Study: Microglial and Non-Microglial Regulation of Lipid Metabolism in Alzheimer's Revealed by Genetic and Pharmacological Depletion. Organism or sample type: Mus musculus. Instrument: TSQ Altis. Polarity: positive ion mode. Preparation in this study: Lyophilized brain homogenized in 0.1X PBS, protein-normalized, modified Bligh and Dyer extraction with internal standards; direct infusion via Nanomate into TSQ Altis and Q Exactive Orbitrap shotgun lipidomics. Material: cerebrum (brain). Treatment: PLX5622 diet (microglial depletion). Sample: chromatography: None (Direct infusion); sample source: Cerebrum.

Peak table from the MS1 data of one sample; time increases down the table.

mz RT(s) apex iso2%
664.1 338 1.0e5 -
991.3 339 2.1e5 -
977.3 339 1.9e5 -
608.4 339 1.7e5 -
635.0 339 1.7e5 -
644.7 339 1.3e5 -
998.6 340 2.1e5 -
980.7 340 2.1e5 -
659.7 340 1.9e5 -
603.1 340 1.7e5 -
952.8 340 1.6e5 -
985.7 341 2.1e5 -
689.8 341 1.8e5 -
685.0 341 1.7e5 -
656.7 341 1.6e5 -
636.5 341 1.4e5 -
919.2 341 1.9e5 -
678.5 341 1.7e5 -
907.5 341 1.7e5 -
640.1 341 1.5e5 -
920.8 342 2.0e5 -
988.0 342 2.0e5 -
929.0 342 1.9e5 -
924.1 342 1.4e5 -
931.7 343 2.0e5 -
993.5 343 1.7e5 -
686.1 343 1.7e5 -
671.3 343 1.5e5 -
868.1 344 2.1e5 -
982.0 344 1.9e5 -
910.7 345 2.1e5 -
929.5 345 2.0e5 -
940.9 345 1.8e5 -
975.5 345 1.8e5 -
948.0 345 1.7e5 -
611.6 345 1.6e5 -
635.4 345 1.5e5 -
869.9 345 2.2e5 -
629.1 345 2.2e5 -
909.4 345 1.9e5 -
